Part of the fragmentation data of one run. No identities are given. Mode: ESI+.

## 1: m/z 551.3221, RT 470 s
549.375   1.000
495.267   0.507
293.198   0.463
549.319   0.424
450.268   0.419
478.211   0.419
548.295   0.415
122.106   0.395
477.225   0.366
477.248   0.341
549.461   0.302
549.505   0.297
111.120   0.293
291.229   0.293
271.244   0.283
515.396   0.283
259.134   0.278
361.265   0.278
496.263   0.273
548.363   0.273
193.128   0.268
321.297   0.268
241.152   0.264
309.223   0.259
451.270   0.254
495.178   0.249
93.067   0.239
383.162   0.229
450.233   0.220
451.215   0.220
211.060   0.210
288.130   0.205
198.146   0.195
365.121   0.195
449.253   0.190
233.073   0.181

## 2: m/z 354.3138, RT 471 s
331.298   1.000
354.317   0.877
335.259   0.754
111.120   0.729
335.336   0.606
163.102   0.598
352.100   0.565
147.082   0.541
313.285   0.541
163.153   0.533
228.204   0.475
337.323   0.475
332.306   0.467
241.226   0.459
352.303   0.459
227.199   0.418
97.064   0.402
267.172   0.402
167.146   0.385
228.143   0.361
301.241   0.344
313.232   0.312
239.237   0.287
319.297   0.271
230.141   0.156
332.255   0.098

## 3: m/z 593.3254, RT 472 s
593.322   1.000
537.272   0.103
591.403   0.083
445.284   0.075
177.111   0.068
193.157   0.068
279.214   0.066
362.271   0.066
591.325   0.065
205.080   0.064
255.183   0.064
215.106   0.056
175.147   0.054
259.243   0.054
539.255   0.054
235.240   0.053
292.198   0.053
591.444   0.053
236.154   0.052
583.411   0.051
432.354   0.050
261.204   0.048
289.164   0.047
429.300   0.047
159.091   0.046
169.096   0.046
249.154   0.046
297.039   0.046
392.232   0.046
447.342   0.046
335.135   0.045
538.231   0.045
376.137   0.044
463.177   0.043
519.239   0.041
189.118   0.039

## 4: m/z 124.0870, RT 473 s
124.087   1.000
115.967   0.168

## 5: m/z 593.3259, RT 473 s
593.330   1.000
591.456   0.322
340.303   0.227
233.217   0.222
294.212   0.204
591.420   0.204
329.162   0.189
293.179   0.173
432.311   0.171
591.315   0.158
419.203   0.156
101.063   0.153
312.234   0.153
165.126   0.151
310.170   0.151
315.245   0.148
263.012   0.143
512.453   0.143
276.294   0.140
327.303   0.138
590.400   0.138
113.061   0.133
590.448   0.133
233.078   0.130
133.104   0.128
171.085   0.125
177.117   0.122
185.072   0.122
537.261   0.122
125.087   0.120
195.096   0.120
590.902   0.120
277.170   0.117
462.159   0.117
391.194   0.115
101.050   0.112

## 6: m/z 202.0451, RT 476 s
200.073   1.000
87.024   0.700

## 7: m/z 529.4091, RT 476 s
449.311   1.000
467.348   1.000
449.338   0.908
298.267   0.847
195.064   0.694
172.096   0.571
245.133   0.571
527.373   0.571
219.176   0.561
398.211   0.520
357.243   0.500
285.227   0.459
328.208   0.459
381.193   0.439
407.309   0.429
469.381   0.429
257.204   0.408
327.260   0.408
409.201   0.408
468.380   0.408
271.248   0.398
233.048   0.388
313.258   0.388
429.306   0.388
511.369   0.388
526.504   0.388
504.379   0.378
509.445   0.378
457.424   0.367
149.130   0.347
509.402   0.347
367.266   0.327
234.187   0.296
263.158   0.296
460.327   0.286
526.457   0.265

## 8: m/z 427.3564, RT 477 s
425.369   1.000
425.351   0.846
411.344   0.622
393.352   0.474
246.194   0.394
409.267   0.388
314.151   0.378
207.222   0.372
187.150   0.367
109.084   0.362
99.043   0.351
259.210   0.341
237.225   0.319
207.168   0.314
123.087   0.308
425.278   0.308
425.517   0.308
191.148   0.303
383.356   0.303
370.310   0.298
164.164   0.293
175.137   0.293
233.157   0.293
257.213   0.287
204.185   0.282
170.099   0.277
179.128   0.277
408.365   0.277
241.191   0.271
281.191   0.250
271.177   0.245
174.110   0.239
231.212   0.239
366.329   0.239
83.081   0.234
203.176   0.234

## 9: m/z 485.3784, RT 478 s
485.380   1.000
483.346   0.072
171.026   0.065
171.094   0.065
117.076   0.060
483.298   0.059
447.318   0.056
299.073   0.053
425.302   0.046
189.121   0.044
159.135   0.040
482.341   0.040
463.325   0.039
483.390   0.039
227.113   0.038
464.303   0.037
210.049   0.033
247.205   0.032
205.179   0.030
251.223   0.030
471.347   0.029
320.276   0.028
465.369   0.026
443.381   0.023
451.317   0.018
137.096   0.012

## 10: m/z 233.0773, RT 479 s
233.075   1.000
193.132   0.016

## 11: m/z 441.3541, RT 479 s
426.347   1.000
425.335   0.868
249.148   0.838
111.118   0.727
425.288   0.727
405.233   0.687
409.359   0.656
259.166   0.646
151.161   0.636
231.174   0.636
403.352   0.636
223.135   0.626
245.202   0.606
439.309   0.586
155.072   0.566
288.227   0.566
273.187   0.546
262.184   0.525
253.203   0.515
421.237   0.515
439.330   0.515
141.055   0.505
327.258   0.505
189.051   0.495
301.260   0.485
346.335   0.485
426.313   0.475
259.197   0.465
281.194   0.465
333.275   0.465
421.391   0.465
258.030   0.454
188.156   0.434
187.118   0.414
230.166   0.414
255.178   0.404

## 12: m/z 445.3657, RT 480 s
445.362   1.000
425.337   0.591
443.338   0.334
259.037   0.246
426.318   0.216
426.343   0.193
443.298   0.170
382.350   0.161
179.065   0.140
173.096   0.129
409.342   0.124
226.151   0.120
107.065   0.115
265.204   0.110
95.090   0.106
409.298   0.106
425.243   0.104
229.158   0.103
273.189   0.103
251.170   0.099
301.207   0.099
175.103   0.096
81.070   0.094
313.238   0.094
133.103   0.090
217.126   0.089
357.314   0.089
209.137   0.085
247.230   0.083
123.083   0.081
216.107   0.081
427.306   0.081
255.179   0.080
343.150   0.076
407.300   0.076
430.414   0.076

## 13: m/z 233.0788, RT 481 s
233.076   1.000
123.043   0.026

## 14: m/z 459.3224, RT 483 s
459.324   1.000
457.302   0.028
429.257   0.014
275.250   0.013
444.312   0.012
230.945   0.011
457.376   0.011
177.124   0.010
199.002   0.010
163.073   0.010
135.113   0.010
93.065   0.009
220.107   0.009
245.202   0.009
378.338   0.009
373.166   0.008
248.839   0.008
171.992   0.008
413.362   0.008
442.357   0.008
334.285   0.008
362.261   0.008
413.305   0.008
183.140   0.008
256.169   0.007
163.133   0.007
359.883   0.007
257.188   0.007
273.182   0.007
287.181   0.007
150.138   0.006
254.164   0.006
456.363   0.006
223.187   0.006
245.121   0.006
183.101   0.006

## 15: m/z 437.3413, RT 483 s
437.341   1.000
187.137   0.015
435.321   0.014
241.149   0.013
185.134   0.013
421.394   0.012
227.145   0.012
227.170   0.012
419.397   0.011
229.141   0.011
285.226   0.011
299.226   0.010
368.317   0.010
385.273   0.010
269.176   0.010
407.496   0.010
145.103   0.010
217.114   0.009
369.301   0.009
157.105   0.009
250.152   0.009
309.044   0.009
421.351   0.009
159.078   0.009
235.166   0.009
267.278   0.009
215.123   0.008
361.300   0.008
419.334   0.008
177.099   0.008
288.890   0.008
333.266   0.008
247.209   0.008
174.139   0.008
203.142   0.008
269.147   0.008

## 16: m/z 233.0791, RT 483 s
233.078   1.000
233.026   0.087
232.897   0.071
233.231   0.052

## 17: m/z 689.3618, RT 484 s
689.361   1.000
497.274   0.251
479.236   0.175
479.264   0.175
395.190   0.124
215.010   0.114
423.200   0.113
480.263   0.107
498.288   0.106
197.002   0.101
687.484   0.092
176.118   0.088
687.446   0.088
524.488   0.087
480.212   0.084
113.069   0.081
271.056   0.077
686.909   0.074
289.087   0.073
253.071   0.071
280.998   0.069
288.142   0.069
163.074   0.068
283.262   0.068
244.167   0.067
417.195   0.066
117.097   0.065
303.204   0.065
181.078   0.064
445.288   0.062
443.343   0.059
451.347   0.059
197.077   0.058
441.209   0.056
442.189   0.056
183.139   0.054

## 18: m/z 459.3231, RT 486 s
459.325   1.000
457.367   0.181
439.358   0.095
440.368   0.064
175.143   0.060
439.303   0.047
191.193   0.040
243.218   0.039
191.147   0.036
269.219   0.035
321.213   0.035
261.193   0.033
429.254   0.033
439.436   0.028
412.338   0.028
183.124   0.026
366.320   0.026
456.341   0.026
172.144   0.026
171.095   0.025
159.109   0.024
221.169   0.023
411.657   0.023
430.264   0.023
439.467   0.023
381.316   0.022
457.155   0.022
181.216   0.022
283.210   0.022
393.355   0.022
457.472   0.021
399.328   0.021
410.325   0.020
427.367   0.020
175.112   0.020
213.162   0.019

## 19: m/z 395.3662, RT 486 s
395.369   1.000
393.354   0.480
109.103   0.282
376.341   0.251
161.130   0.237
145.107   0.229
255.205   0.223
393.280   0.212
183.142   0.209
119.086   0.201
214.170   0.178
239.171   0.172
369.214   0.164
81.070   0.161
133.098   0.150
177.154   0.150
191.177   0.150
259.245   0.150
279.204   0.150
205.119   0.147
110.110   0.144
213.171   0.144
285.228   0.144
175.150   0.141
235.238   0.138
173.135   0.136
240.121   0.133
135.120   0.127
337.106   0.127
339.086   0.124
231.214   0.119
157.104   0.116
275.257   0.116
335.324   0.102
233.230   0.099
284.226   0.099

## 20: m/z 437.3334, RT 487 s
437.337   1.000
151.074   0.111
127.037   0.102
357.273   0.102
174.110   0.100
183.217   0.093
239.171   0.093
217.187   0.089
435.292   0.089
109.102   0.084
191.176   0.078
281.227   0.078
361.274   0.077
401.321   0.075
420.324   0.072
282.270   0.069
419.329   0.068
341.260   0.059
233.124   0.058
423.388   0.056
213.123   0.052
239.228   0.049
419.379   0.047
305.182   0.043
435.380   0.043

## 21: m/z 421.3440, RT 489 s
421.341   1.000
180.988   0.410
325.263   0.289
177.126   0.262
243.212   0.211
257.230   0.208
241.199   0.175
246.139   0.172
247.210   0.172
203.186   0.166
203.128   0.160
187.150   0.157
162.982   0.154
192.189   0.154
419.188   0.154
269.181   0.151
295.240   0.151
311.284   0.151
137.135   0.145
199.135   0.145
283.270   0.145
227.172   0.142
163.143   0.139
311.138   0.139
337.259   0.139
198.988   0.135
296.213   0.133
401.292   0.123
259.226   0.120
171.061   0.111
270.227   0.111
201.162   0.108
293.110   0.108
310.215   0.108
287.147   0.105
419.302   0.105

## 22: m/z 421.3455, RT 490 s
180.996   1.000
163.138   0.546
324.287   0.518
127.134   0.446
161.138   0.439
135.105   0.424
175.118   0.403
325.283   0.396
289.216   0.374
367.192   0.367
237.053   0.359
356.353   0.352
177.165   0.345
279.262   0.345
269.114   0.302
265.202   0.288
266.158   0.288
365.140   0.288
275.225   0.280
367.153   0.280
243.206   0.252
403.391   0.252
198.998   0.244
109.101   0.237
295.259   0.230
174.982   0.216
341.203   0.208
175.147   0.173
204.187   0.165
197.131   0.151
283.199   0.151
123.110   0.129
218.183   0.115

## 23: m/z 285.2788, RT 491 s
149.139   1.000
193.128   0.896
283.284   0.862
251.157   0.741
249.197   0.707
209.192   0.655
268.203   0.638

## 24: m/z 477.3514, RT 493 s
477.358   1.000
389.295   0.270
303.236   0.185
475.309   0.166
475.346   0.162
475.205   0.141
125.101   0.122
301.252   0.113
390.308   0.106
193.132   0.082
195.097   0.075
390.260   0.068
369.318   0.059
303.178   0.047
474.390   0.033
475.792   0.033

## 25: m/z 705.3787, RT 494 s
361.155   1.000
175.128   0.602
703.545   0.544
233.164   0.509
159.142   0.479
476.233   0.474
361.183   0.468
391.126   0.456
499.205   0.403
362.168   0.392
245.144   0.368
311.081   0.368
365.136   0.362
117.096   0.357
285.006   0.357
377.198   0.357
419.143   0.339
361.094   0.333
403.251   0.327
503.272   0.327
491.356   0.322
304.065   0.316
540.476   0.316
680.451   0.310
169.120   0.304
426.129   0.298
553.221   0.298
571.379   0.298
477.395   0.292
650.335   0.292
400.315   0.287
461.094   0.287
283.288   0.281
319.124   0.275
375.205   0.275
702.513   0.275

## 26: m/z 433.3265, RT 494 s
433.329   1.000
431.325   0.358
95.084   0.161
416.368   0.132
388.784   0.122
247.179   0.118
95.072   0.110
177.126   0.110
127.041   0.100
174.137   0.100
374.338   0.100
203.175   0.096
413.341   0.094
415.327   0.086
289.270   0.079
302.216   0.077
415.362   0.069
397.329   0.065
415.303   0.065
257.163   0.055
416.307   0.051
357.286   0.037
330.299   0.033
430.384   0.029

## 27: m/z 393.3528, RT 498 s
393.349   1.000
95.081   0.252
211.154   0.232
139.156   0.223
234.831   0.206
285.255   0.206
97.101   0.200
253.194   0.174
149.025   0.171
187.141   0.171
176.144   0.168
233.111   0.165
255.200   0.165
356.329   0.148
299.193   0.145
149.127   0.139
140.155   0.135
199.158   0.135
391.403   0.132
391.296   0.123
173.122   0.116
289.289   0.106
297.264   0.103
179.139   0.100
161.123   0.094
391.335   0.052

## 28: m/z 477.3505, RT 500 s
477.354   1.000
475.309   0.101
259.241   0.067
437.344   0.058
93.067   0.054
111.043   0.051
338.284   0.050
459.393   0.049
190.161   0.047
350.732   0.045
406.366   0.042
443.277   0.042
195.101   0.038
415.336   0.034
299.903   0.032
271.271   0.031
475.418   0.031
363.237   0.029
439.365   0.029
243.148   0.027
209.252   0.026
471.503   0.023

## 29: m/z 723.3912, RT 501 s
723.383   1.000
550.495   0.089
721.429   0.070
721.482   0.067
233.171   0.062
667.296   0.062
217.053   0.056
163.092   0.053
273.164   0.053
389.256   0.053
397.288   0.053
279.128   0.052
521.279   0.052
337.141   0.050
115.082   0.049
295.190   0.049
159.126   0.047
393.143   0.047
301.139   0.046
407.119   0.045
619.350   0.045
717.500   0.045
287.165   0.044
549.487   0.044
302.689   0.042
445.171   0.042
506.331   0.042
667.342   0.042
165.011   0.041
469.225   0.041
97.058   0.040
339.309   0.040
351.252   0.040
396.318   0.040
667.183   0.040
261.042   0.039

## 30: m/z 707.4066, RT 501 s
117.095   1.000
233.175   0.869
365.132   0.421
337.089   0.381
506.281   0.365
349.254   0.357
577.270   0.341
175.097   0.306
175.127   0.290
447.282   0.274
447.316   0.274
704.490   0.274
705.486   0.258
95.088   0.254
289.186   0.254
389.227   0.246
705.411   0.242
203.160   0.238
204.154   0.238
474.364   0.238
393.277   0.234
635.496   0.234
651.339   0.226
235.192   0.218
231.125   0.214
308.220   0.214
599.267   0.214
115.076   0.210
393.162   0.210
238.209   0.206
380.237   0.206
99.084   0.202
118.098   0.202
251.202   0.202
262.190   0.202
117.062   0.194

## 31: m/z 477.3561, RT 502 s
477.356   1.000
95.084   0.155
272.204   0.153
195.107   0.150
215.104   0.140
216.192   0.136
475.330   0.136
185.127   0.131
377.341   0.121
475.290   0.119
217.132   0.109
337.067   0.107
249.119   0.097
314.657   0.092
417.317   0.092
437.267   0.092
267.174   0.087
463.347   0.085
437.232   0.082
438.277   0.080
337.104   0.077
124.985   0.070
475.375   0.065
97.081   0.056

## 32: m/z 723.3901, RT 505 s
723.391   1.000
611.272   0.103
667.322   0.102
721.413   0.062
555.206   0.055
555.181   0.054
499.132   0.051
521.271   0.048
465.204   0.048
612.266   0.038
668.314   0.034
556.202   0.032
443.075   0.028
611.222   0.022
721.329   0.020
667.195   0.020
410.141   0.019
593.266   0.018
481.086   0.018
481.126   0.018
550.489   0.017
593.236   0.017
444.081   0.016
283.164   0.016
425.074   0.016
277.130   0.014
405.252   0.014
365.186   0.014
522.273   0.013
169.104   0.013
537.197   0.013
667.244   0.013
140.060   0.012
421.207   0.012
721.267   0.012
427.240   0.012

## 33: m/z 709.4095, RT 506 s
709.411   1.000
707.397   0.744
707.314   0.141
707.265   0.088
365.128   0.075
651.328   0.070
505.254   0.053
707.498   0.053
423.332   0.052
449.148   0.048
580.292   0.046
227.128   0.045
579.276   0.040
595.270   0.038
652.320   0.038
653.180   0.038
219.114   0.036
524.257   0.034
706.473   0.031
651.593   0.031

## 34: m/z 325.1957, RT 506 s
325.197   1.000
193.988   0.071
98.067   0.069
227.138   0.065

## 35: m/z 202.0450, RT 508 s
202.045   1.000
202.022   0.231
200.963   0.165
201.165   0.129
201.047   0.084
201.988   0.078

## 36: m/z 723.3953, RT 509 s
723.388   1.000
668.331   0.116
667.323   0.110
555.211   0.077
611.265   0.067
421.220   0.065
549.490   0.059
612.276   0.054
465.224   0.045
593.265   0.041
611.221   0.038
556.205   0.038
499.137   0.034
557.202   0.032
721.436   0.030
721.400   0.030
466.203   0.029
537.182   0.028
391.123   0.026
519.177   0.024
443.068   0.024
385.250   0.023
721.527   0.023
521.258   0.022
481.143   0.021
521.295   0.021
720.606   0.021
291.195   0.021
347.149   0.021
373.135   0.020
403.734   0.020
481.105   0.020
539.408   0.020
463.347   0.020
670.336   0.019
157.105   0.019

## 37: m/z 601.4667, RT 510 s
598.476   1.000
129.009   0.710
371.246   0.675
258.287   0.651
554.437   0.651
429.375   0.640
280.239   0.628
248.163   0.617
585.515   0.617
207.224   0.605
425.384   0.605
587.430   0.605
288.208   0.593
584.467   0.593
599.448   0.593
431.356   0.570
581.442   0.570
253.141   0.558
256.238   0.558
393.264   0.558
378.232   0.547
582.475   0.547
259.002   0.500
365.134   0.500
540.468   0.500
584.409   0.477
341.221   0.465
153.074   0.454
345.169   0.454
399.366   0.442
463.284   0.430
245.220   0.407
253.073   0.407
393.304   0.407
411.354   0.407
173.128   0.396

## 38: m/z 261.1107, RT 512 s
261.109   1.000
159.100   0.098
207.136   0.083

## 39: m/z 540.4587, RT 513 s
537.498   1.000
156.103   0.905
451.104   0.569
195.123   0.517
283.285   0.500
537.415   0.483
217.205   0.474
256.262   0.474
260.122   0.465
281.310   0.431
286.270   0.431
254.263   0.405
282.278   0.388
300.330   0.379
381.318   0.379
240.173   0.371
209.123   0.362
231.109   0.362
153.096   0.353
321.228   0.302
521.393   0.285
427.333   0.276
522.457   0.276
536.261   0.267
232.854   0.250
281.096   0.164
538.273   0.112

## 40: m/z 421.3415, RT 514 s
421.340   1.000
217.165   0.275
243.176   0.165
403.283   0.165
180.996   0.161
403.379   0.152
163.109   0.134
187.141   0.130
285.256   0.129
189.124   0.123
162.141   0.118
179.045   0.118
217.137   0.118
311.146   0.116
152.101   0.114
107.068   0.112
135.076   0.100
191.172   0.100
137.097   0.098
239.177   0.098
171.117   0.092
215.181   0.092
237.028   0.092
322.270   0.092
391.303   0.092
177.134   0.091
203.094   0.087
237.052   0.083
174.135   0.080
404.374   0.080
241.188   0.078
404.202   0.074
219.171   0.071
383.262   0.071
245.230   0.069
265.178   0.067

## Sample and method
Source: Homo sapiens
Instrument: maXis
Study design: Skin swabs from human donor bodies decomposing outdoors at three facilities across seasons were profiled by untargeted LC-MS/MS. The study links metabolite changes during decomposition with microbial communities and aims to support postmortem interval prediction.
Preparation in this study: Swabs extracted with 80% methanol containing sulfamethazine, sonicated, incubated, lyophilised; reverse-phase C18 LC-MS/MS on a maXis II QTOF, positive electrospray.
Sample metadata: clinical group: deceased; extract: 80% methanol; material: skin swab; treatment: decomposition of donor body outdoors; method: reverse phase C18, positive ESI, maXis II
Study: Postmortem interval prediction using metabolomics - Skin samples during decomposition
